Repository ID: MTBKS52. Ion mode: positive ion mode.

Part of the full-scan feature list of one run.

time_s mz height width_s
1077 146.977 2.5e1 4
1077 309.833 3.3e1 4
1077 451.748 1.4e1 5
1078 210.920 6.0e1 6
1078 350.861 3.2e1 10
1078 127.957 1.2e1 3
1078 338.835 6.0e1 7
1078 455.758 3.1e1 4
1078 117.931 3.0e1 4
1078 249.384 2.5e1 5
1078 578.654 2.2e1 4
1078 560.678 1.1e1 3
1079 236.943 4.1e1 8
1079 165.446 3.6e1 4
1079 112.010 3.5e1 9
1079 223.904 2.9e1 8
1079 335.856 1.8e1 5
1079 608.662 1.3e1 4
1079 386.828 3.8e1 4
1079 131.928 1.8e1 5
1080 185.954 3.3e1 5
1080 191.924 1.6e1 9
1080 301.839 1.5e1 4
1080 338.841 5.8e1 5
1080 408.786 2.6e1 4
1080 125.959 1.5e1 7
1080 148.469 1.0e1 5
1081 125.467 2.7e1 10
1081 306.865 2.0e1 4
1081 195.915 1.7e1 6
1081 695.649 1.2e1 6
1081 334.861 6.6e1 4
1081 310.841 5.4e1 3
1081 110.516 3.4e1 7
1082 414.737 6.7e1 17
1082 165.444 4.7e1 14
1082 607.641 2.0e1 3
1082 194.915 1.5e1 4
1082 129.952 1.4e1 4
1082 185.958 3.0e1 5
1082 383.805 1.5e1 6
1082 308.860 1.0e1 4
1083 503.744 3.0e1 7
1083 134.475 2.2e1 7
1083 126.955 1.6e1 5
1083 562.654 1.7e1 7
1083 311.853 1.5e1 9
1084 303.877 3.6e1 4
1084 210.916 3.3e1 5
1084 410.766 2.6e1 6
1085 293.840 5.9e1 12
1085 531.733 2.3e1 4
1085 145.930 4.1e1 7
1085 203.397 1.3e1 5
1085 426.832 1.1e1 2
1086 306.855 1.8e1 5
1086 260.866 1.6e1 6
1086 126.965 1.8e1 6
1086 174.449 1.3e1 8
1087 112.016 1.9e1 8
1087 256.881 1.7e1 5
1087 217.861 1.3e1 3
1087 108.959 1.1e1 10
1088 338.841 4.8e1 8
1088 310.839 3.4e1 7
1088 244.862 1.6e1 5
1088 100.505 2.1e1 10
1088 210.920 1.9e1 5
1088 235.859 1.1e1 6
1089 287.882 5.2e1 9
1089 143.958 4.5e1 10
1089 304.887 2.5e1 4
1089 408.784 2.8e1 5
1089 455.759 1.3e1 7
1090 234.942 5.4e1 9
1090 115.965 4.1e1 16
1090 140.955 2.2e1 4
1090 156.962 1.8e1 4
1090 195.920 1.4e1 8
1091 151.948 1.3e1 7
1092 139.962 6.0e1 5
1093 410.764 1.9e1 6
1093 144.981 1.4e1 5
1094 276.893 2.2e1 4
1094 338.836 4.2e1 14
1094 293.845 3.1e1 3
1094 131.933 1.3e1 8
1095 115.963 3.1e1 12
1095 140.959 2.0e1 3
1096 139.958 3.6e1 3
1097 117.934 3.1e1 10
1097 210.918 1.5e1 5
1097 131.975 1.4e1 7
1097 149.953 1.7e1 4
1098 182.974 4.1e1 9
1098 135.942 1.5e1 3
1098 111.967 3.2e1 5
1098 110.013 1.8e1 4
1099 159.962 4.5e1 3
1099 408.785 1.7e1 5
1099 131.925 1.6e1 3
1100 142.956 4.6e1 5
1100 139.964 4.4e1 8
1100 303.879 1.7e1 3
1100 336.850 1.5e1 4
1100 157.997 1.2e1 4
1101 159.965 3.9e1 14
1101 110.017 1.5e1 5
1101 100.932 1.0e1 6
1102 143.957 4.1e1 13
1102 145.933 4.7e1 4
1102 111.968 2.8e1 5
1103 263.857 2.6e1 4
1103 118.940 2.3e1 5
1105 143.954 3.4e1 12
1106 118.944 2.5e1 3
1107 142.961 4.1e1 8
1107 107.947 1.1e1 7
1108 117.935 2.8e1 8
1108 338.835 2.7e1 2
1108 112.955 2.2e1 2
1110 139.961 3.5e1 21
1110 156.963 1.2e1 5
1111 186.957 4.2e1 9
1111 146.938 1.9e1 3
1111 111.967 1.4e1 6
1111 262.851 1.1e1 4
1112 128.949 5.8e1 36
1112 100.929 1.5e1 4
1113 149.951 1.3e1 3
1114 193.916 3.1e1 7
1114 159.961 2.2e1 4
1114 154.966 1.6e1 6
1115 118.940 3.2e1 9
1117 118.941 4.6e1 28
1117 114.966 2.3e1 9
1118 258.881 4.6e1 17
1118 146.940 2.0e1 5
1119 112.954 1.5e1 16
1119 100.927 1.4e1 3
1119 107.951 1.6e1 13
1120 145.931 4.5e1 11
1122 143.957 3.8e1 19
1123 139.965 2.8e1 5
1123 163.943 1.3e1 6
1124 117.934 4.1e1 17
1125 159.969 2.2e1 4
1125 195.913 1.1e1 6
1125 262.862 1.1e1 3
1127 135.945 2.4e1 6
1127 142.958 3.2e1 9
1128 408.786 1.3e1 5
1129 130.964 5.2e1 28
1130 143.958 3.8e1 4
1130 263.859 1.2e1 4
1133 186.956 3.4e1 7
1133 145.926 3.3e1 4
1133 130.968 3.9e1 4
1133 163.940 1.6e1 6
1134 117.934 3.4e1 9
1135 100.930 1.6e1 8
1135 112.958 1.1e1 5
1136 114.966 1.8e1 9
1137 135.944 3.2e1 9
1137 143.955 3.0e1 8
1138 139.963 2.4e1 2
1139 142.958 2.3e1 5
1139 258.884 2.3e1 6
1141 145.932 4.7e1 3
1142 186.955 3.4e1 4
1142 107.950 2.4e1 12
1142 263.859 1.8e1 5
1143 145.926 4.0e1 3
1146 145.930 5.4e1 2
1146 117.931 3.4e1 6
1149 117.934 3.9e1 20
1149 135.941 2.8e1 13
1150 159.963 1.7e1 6
1151 163.941 1.7e1 9
1151 145.927 4.9e1 5
1152 143.957 3.3e1 4
1152 107.948 2.1e1 17
1152 114.967 1.4e1 4
1152 182.959 1.6e1 4
1155 258.880 1.6e1 3
1156 113.963 5.0e1 9
1156 146.935 2.1e1 6
1158 159.957 1.7e1 5
1160 145.927 4.7e1 7
1160 195.908 1.1e1 8
1160 182.953 1.0e1 7
1160 263.860 1.4e1 4
1162 146.939 1.6e1 7
1162 139.959 1.3e1 4
1162 100.930 1.2e1 7
1162 135.945 3.1e1 11
1162 107.947 1.4e1 9
1164 186.954 3.4e1 4
1164 163.935 1.5e1 4
